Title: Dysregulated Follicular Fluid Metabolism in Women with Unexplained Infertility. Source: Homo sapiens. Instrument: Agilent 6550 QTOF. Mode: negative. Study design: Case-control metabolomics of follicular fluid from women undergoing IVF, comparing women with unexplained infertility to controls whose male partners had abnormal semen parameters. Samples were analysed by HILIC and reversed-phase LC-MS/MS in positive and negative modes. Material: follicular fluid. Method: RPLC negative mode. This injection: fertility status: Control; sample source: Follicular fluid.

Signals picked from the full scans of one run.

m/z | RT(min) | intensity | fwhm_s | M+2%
349.033 | 5.91 | 1.5e3 | 25 | -
142.988 | 5.91 | 1.0e3 | 73 | -
314.144 | 5.91 | 9.5e2 | 36 | -
301.819 | 5.91 | 8.5e2 | 74 | -
223.840 | 5.94 | 4.9e3 | 189 | -
471.232 | 5.94 | 4.7e3 | 9 | -
263.845 | 5.94 | 2.7e3 | 206 | -
280.982 | 5.94 | 2.1e3 | 18 | -
429.186 | 5.94 | 2.0e3 | 69 | -
348.983 | 5.94 | 1.8e3 | 25 | -
431.203 | 5.94 | 1.5e3 | 30 | -
417.148 | 5.94 | 1.4e3 | 19 | -
441.083 | 5.94 | 1.4e3 | 37 | -
529.196 | 5.94 | 1.2e3 | 9 | -
352.124 | 5.94 | 1.2e3 | 42 | -
159.853 | 5.94 | 9.4e2 | 28 | -
187.866 | 5.95 | 4.3e3 | 184 | -
313.135 | 5.95 | 3.8e3 | 57 | -
311.122 | 5.95 | 1.8e3 | 17 | -
211.164 | 5.95 | 1.4e3 | 20 | -
412.992 | 5.95 | 1.4e3 | 19 | -
228.878 | 5.95 | 1.3e3 | 72 | -
634.266 | 5.95 | 1.3e3 | 27 | -
454.127 | 5.95 | 1.1e3 | 29 | -
350.103 | 5.95 | 1.1e3 | 24 | -
379.113 | 5.99 | 7.1e3 | 51 | -
649.313 | 5.99 | 3.6e3 | 19 | -
511.204 | 5.99 | 1.9e3 | 21 | -
225.839 | 5.99 | 1.8e3 | 130 | -
455.120 | 5.99 | 1.7e3 | 32 | -
276.985 | 5.99 | 1.6e3 | 47 | -
260.987 | 5.99 | 1.3e3 | 20 | -
520.146 | 5.99 | 8.3e2 | 8 | -
229.874 | 6.04 | 2.4e3 | 145 | -
511.210 | 6.04 | 2.0e3 | 19 | -
428.989 | 6.04 | 1.7e3 | 49 | -
255.152 | 6.04 | 1.6e3 | 45 | -
279.153 | 6.04 | 1.5e3 | 64 | -
436.140 | 6.04 | 1.4e3 | 42 | -
382.172 | 6.04 | 1.4e3 | 32 | -
246.988 | 6.04 | 1.3e3 | 18 | -
278.169 | 6.04 | 1.3e3 | 19 | -
407.163 | 6.04 | 1.2e3 | 27 | -
493.023 | 6.04 | 1.1e3 | 17 | -
518.998 | 6.04 | 9.8e2 | 20 | -
493.095 | 6.04 | 9.0e2 | 29 | -
453.122 | 6.08 | 4.0e3 | 49 | -
577.231 | 6.08 | 3.6e3 | 10 | -
477.039 | 6.08 | 3.4e3 | 43 | -
252.009 | 6.08 | 3.2e3 | 46 | -
304.978 | 6.08 | 3.0e3 | 93 | -
437.024 | 6.08 | 2.9e3 | 29 | -
454.999 | 6.08 | 2.7e3 | 61 | -
169.118 | 6.08 | 1.8e3 | 16 | -
294.977 | 6.08 | 1.6e3 | 39 | -
295.997 | 6.08 | 1.2e3 | 23 | -
134.069 | 6.08 | 1.2e3 | 27 | -
395.235 | 6.08 | 1.2e3 | 22 | -
815.250 | 6.08 | 1.1e3 | 19 | -
600.985 | 6.08 | 1.1e3 | 37 | -
486.063 | 6.08 | 9.0e2 | 13 | -
329.222 | 6.12 | 6.3e3 | 42 | -
267.115 | 6.12 | 5.7e3 | 33 | -
757.290 | 6.12 | 5.7e3 | 27 | -
735.309 | 6.12 | 5.3e3 | 29 | -
483.059 | 6.12 | 5.3e3 | 31 | 68
543.252 | 6.12 | 4.2e3 | 12 | -
215.158 | 6.12 | 3.3e3 | 61 | -
362.985 | 6.12 | 2.5e3 | 64 | -
223.126 | 6.12 | 2.1e3 | 30 | -
543.014 | 6.12 | 2.0e3 | 63 | -
321.138 | 6.12 | 2.0e3 | 50 | -
418.994 | 6.12 | 1.8e3 | 18 | -
541.016 | 6.12 | 1.8e3 | 42 | -
509.251 | 6.12 | 1.7e3 | 15 | -
579.229 | 6.12 | 1.7e3 | 9 | -
857.390 | 6.12 | 1.6e3 | 13 | -
386.988 | 6.12 | 1.6e3 | 25 | -
537.221 | 6.12 | 1.5e3 | 9 | -
292.995 | 6.12 | 1.5e3 | 35 | -
387.179 | 6.12 | 1.5e3 | 49 | -
269.120 | 6.12 | 1.3e3 | 25 | -
293.999 | 6.12 | 1.2e3 | 42 | -
258.984 | 6.12 | 1.1e3 | 15 | -
598.984 | 6.12 | 9.0e2 | 43 | -
168.986 | 6.12 | 8.8e2 | 18 | -
435.136 | 6.16 | 5.5e3 | 43 | -
525.208 | 6.16 | 4.5e3 | 24 | -
471.149 | 6.16 | 3.2e3 | 56 | -
527.211 | 6.16 | 2.7e3 | 15 | -
479.027 | 6.16 | 2.5e3 | 39 | -
434.993 | 6.16 | 2.3e3 | 33 | -
416.980 | 6.16 | 2.2e3 | 99 | -
647.256 | 6.16 | 2.2e3 | 26 | -
350.993 | 6.16 | 2.2e3 | 31 | -
326.982 | 6.16 | 2.0e3 | 52 | -
420.982 | 6.16 | 1.8e3 | 19 | -
277.172 | 6.16 | 1.7e3 | 14 | -
357.254 | 6.16 | 1.7e3 | 30 | -
230.982 | 6.16 | 1.6e3 | 62 | -
446.997 | 6.16 | 1.5e3 | 33 | -
463.224 | 6.16 | 1.4e3 | 39 | -
463.072 | 6.16 | 1.2e3 | 43 | -
222.991 | 6.16 | 1.2e3 | 76 | -
238.988 | 6.16 | 1.1e3 | 74 | -
683.310 | 6.19 | 5.8e3 | 22 | 43
250.012 | 6.19 | 4.9e3 | 42 | -
515.269 | 6.19 | 4.7e3 | 54 | -
487.074 | 6.19 | 2.7e3 | 49 | -
547.188 | 6.19 | 2.7e3 | 24 | -
693.337 | 6.19 | 2.2e3 | 21 | -
615.224 | 6.19 | 1.8e3 | 19 | -
545.019 | 6.19 | 1.5e3 | 52 | -
549.190 | 6.19 | 1.5e3 | 16 | -
560.262 | 6.19 | 1.5e3 | 12 | -
283.098 | 6.19 | 1.4e3 | 40 | -
442.999 | 6.19 | 1.3e3 | 13 | -
397.164 | 6.19 | 1.2e3 | 25 | -
202.988 | 6.19 | 1.1e3 | 52 | -
251.011 | 6.19 | 9.5e2 | 19 | -
239.158 | 6.26 | 5.9e3 | 37 | -
618.271 | 6.26 | 5.1e3 | 29 | -
583.242 | 6.26 | 3.9e3 | 32 | -
759.301 | 6.26 | 3.1e3 | 45 | -
447.157 | 6.26 | 2.9e3 | 30 | -
737.321 | 6.26 | 2.8e3 | 41 | -
285.199 | 6.26 | 2.5e3 | 102 | -
290.980 | 6.26 | 2.0e3 | 17 | -
462.998 | 6.26 | 1.8e3 | 60 | -
135.040 | 6.26 | 1.7e3 | 52 | -
355.239 | 6.26 | 1.4e3 | 66 | -
470.986 | 6.26 | 1.3e3 | 39 | -
529.224 | 6.26 | 1.2e3 | 19 | -
483.263 | 6.26 | 9.3e2 | 14 | -
488.183 | 6.32 | 3.8e3 | 30 | -
562.280 | 6.32 | 3.2e3 | 24 | -
353.223 | 6.32 | 3.1e3 | 46 | -
403.156 | 6.32 | 3.0e3 | 32 | -
323.169 | 6.32 | 2.0e3 | 41 | -
226.989 | 6.32 | 1.6e3 | 87 | -
269.124 | 6.32 | 1.5e3 | 31 | -
186.994 | 6.32 | 1.4e3 | 48 | -
134.863 | 6.32 | 1.3e3 | 44 | -
266.097 | 6.32 | 1.3e3 | 37 | -
461.070 | 6.32 | 1.1e3 | 37 | -
351.204 | 6.32 | 1.0e3 | 34 | -
497.106 | 6.32 | 8.6e2 | 20 | -
286.989 | 6.39 | 2.0e3 | 31 | -
238.113 | 6.39 | 1.6e3 | 47 | -
429.253 | 6.39 | 1.5e3 | 35 | -
210.993 | 6.39 | 1.0e3 | 40 | -
132.882 | 6.39 | 9.0e2 | 28 | -
727.336 | 6.45 | 4.2e3 | 23 | -
437.048 | 6.45 | 3.3e3 | 63 | -
462.188 | 6.45 | 1.8e3 | 18 | -
308.989 | 6.45 | 1.7e3 | 82 | -
729.334 | 6.45 | 1.7e3 | 18 | -
130.988 | 6.45 | 1.5e3 | 100 | -
330.165 | 6.45 | 1.1e3 | 35 | -
142.987 | 6.45 | 1.1e3 | 28 | -
761.315 | 6.45 | 1.0e3 | 18 | -
775.665 | 6.45 | 9.4e2 | 23 | -
361.226 | 6.56 | 4.3e3 | 39 | -
325.141 | 6.56 | 4.0e3 | 53 | -
410.230 | 6.56 | 2.7e3 | 31 | -
670.384 | 6.56 | 2.6e3 | 27 | -
407.133 | 6.56 | 2.4e3 | 31 | -
672.398 | 6.56 | 2.1e3 | 27 | -
506.252 | 6.56 | 2.0e3 | 22 | -
231.871 | 6.56 | 1.5e3 | 80 | -
429.118 | 6.61 | 6.0e3 | 51 | -
449.299 | 6.61 | 5.9e3 | 31 | -
254.205 | 6.61 | 3.5e3 | 31 | -
199.163 | 6.61 | 2.5e3 | 76 | -
344.985 | 6.61 | 2.2e3 | 94 | -
314.984 | 6.61 | 2.0e3 | 148 | -
150.881 | 6.61 | 1.5e3 | 27 | -
355.156 | 6.61 | 1.4e3 | 50 | -
350.200 | 6.61 | 1.2e3 | 23 | -
459.190 | 6.71 | 4.2e3 | 43 | -
771.361 | 6.71 | 3.4e3 | 32 | -
392.987 | 6.71 | 2.3e3 | 68 | -
561.238 | 6.71 | 2.1e3 | 29 | -
218.983 | 6.71 | 1.4e3 | 102 | -
331.179 | 6.71 | 1.4e3 | 43 | -
260.984 | 6.71 | 1.4e3 | 35 | -
471.198 | 6.71 | 1.3e3 | 41 | -
190.988 | 6.71 | 1.0e3 | 98 | -
411.186 | 6.76 | 6.9e3 | 33 | -
559.239 | 6.76 | 6.2e3 | 39 | -
514.272 | 6.76 | 4.8e3 | 46 | -
522.247 | 6.76 | 4.6e3 | 20 | -
241.174 | 6.76 | 4.0e3 | 74 | -
441.195 | 6.76 | 3.4e3 | 39 | -
505.081 | 6.76 | 3.4e3 | 44 | -
513.271 | 6.76 | 3.1e3 | 54 | -
476.940 | 6.76 | 2.8e3 | 155 | -
466.296 | 6.76 | 2.7e3 | 29 | -
523.254 | 6.76 | 2.7e3 | 26 | -
333.198 | 6.76 | 2.4e3 | 30 | -
